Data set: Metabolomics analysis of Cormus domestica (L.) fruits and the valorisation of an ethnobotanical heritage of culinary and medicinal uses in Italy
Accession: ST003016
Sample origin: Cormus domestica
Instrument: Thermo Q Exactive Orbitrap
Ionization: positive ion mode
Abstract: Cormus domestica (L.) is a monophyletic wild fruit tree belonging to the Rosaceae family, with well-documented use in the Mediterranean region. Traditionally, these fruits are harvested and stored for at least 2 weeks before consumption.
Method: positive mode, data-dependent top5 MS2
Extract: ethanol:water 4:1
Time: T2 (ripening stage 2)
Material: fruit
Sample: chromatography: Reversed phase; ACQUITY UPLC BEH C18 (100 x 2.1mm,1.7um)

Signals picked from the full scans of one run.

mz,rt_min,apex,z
217.1796,6.29,1.5e6,-
377.1802,6.29,1.2e6,-
395.2038,6.29,1.0e6,-
306.2426,6.30,3.4e6,-
211.1691,6.30,1.2e6,-
241.1044,6.30,8.4e5,-
368.2191,6.31,4.3e6,2
370.7165,6.31,2.4e6,-
379.2319,6.31,1.7e6,-
369.2164,6.31,1.7e6,2
375.2412,6.31,1.1e6,-
370.2287,6.31,9.1e5,-
696.5379,6.33,5.0e6,1
372.2141,6.33,4.3e6,2
77.9427,6.33,4.0e6,-
724.5694,6.33,3.5e6,1
373.2136,6.33,3.5e6,2
77.9414,6.33,3.2e6,-
213.1120,6.33,2.8e6,-
717.4670,6.33,2.5e6,1
85.0637,6.33,1.8e6,-
393.2261,6.33,1.6e6,-
78.0542,6.33,1.5e6,-
382.7282,6.33,1.3e6,-
75.6118,6.33,1.2e6,-
78.0528,6.33,1.1e6,-
769.4807,6.33,1.1e6,-
763.4635,6.33,9.3e5,-
75.6104,6.33,9.1e5,-
167.1039,6.34,6.2e6,-
235.0939,6.34,4.1e6,-
159.1167,6.34,3.6e6,1
177.1272,6.34,3.1e6,1
217.1197,6.34,2.2e6,-
396.2349,6.34,1.6e6,-
145.1222,6.34,1.6e6,-
332.2583,6.34,1.5e6,-
75.4989,6.34,1.5e6,-
230.1386,6.34,1.5e6,-
225.1484,6.34,6.9e5,-
325.2273,6.36,5.5e6,1
311.1463,6.37,2.8e6,-
223.1690,6.37,9.0e5,-
306.1910,6.37,7.5e5,-
441.1728,6.38,7.3e6,1
295.1515,6.38,6.6e6,1
436.2174,6.38,4.8e6,1
281.1722,6.38,3.5e6,-
233.1145,6.38,1.5e6,-
401.1801,6.38,1.4e6,-
383.1689,6.38,1.3e6,-
419.1908,6.38,1.1e6,-
318.2272,6.38,9.0e5,-
325.1620,6.40,1.4e6,-
337.1619,6.40,1.4e6,-
211.1325,6.40,1.1e6,-
235.1690,6.40,9.9e5,-
253.1796,6.40,6.9e5,-
244.2269,6.41,1.0e6,-
281.1357,6.42,1.9e6,-
209.0780,6.42,1.8e6,-
397.1830,6.42,1.2e6,-
209.1144,6.44,3.8e6,-
213.1456,6.44,2.6e6,-
487.2146,6.44,2.3e6,1
293.1721,6.44,2.1e6,1
433.2040,6.44,2.0e6,-
369.1881,6.44,1.9e6,1
155.1428,6.44,1.8e6,-
479.1181,6.45,1.7e6,-
162.9915,6.45,1.3e6,-
329.2432,6.45,1.2e6,-
207.0987,6.45,9.0e5,-
329.1933,6.45,8.3e5,-
334.2221,6.45,8.1e5,-
265.1409,6.45,7.8e5,-
293.1358,6.46,3.0e6,1
323.1463,6.46,2.8e6,-
339.1412,6.46,2.2e6,1
249.1459,6.46,1.7e6,-
331.1725,6.46,1.1e6,-
318.1909,6.46,6.9e5,-
271.1537,6.46,6.8e5,-
334.1858,6.46,6.7e5,-
529.8815,6.48,7.0e6,2
123.0803,6.48,6.6e6,1
518.8906,6.48,6.3e6,2
215.1640,6.48,3.9e6,-
211.0937,6.48,2.6e6,-
540.8724,6.48,2.6e6,2
453.1728,6.48,2.1e6,-
233.1171,6.48,1.3e6,-
609.2303,6.48,1.2e6,-
283.1538,6.48,1.2e6,-
394.2433,6.48,1.2e6,-
209.1534,6.48,1.2e6,-
179.1428,6.48,1.1e6,-
163.1116,6.48,9.8e5,-
287.1019,6.48,9.8e5,-
203.1275,6.48,9.7e5,-
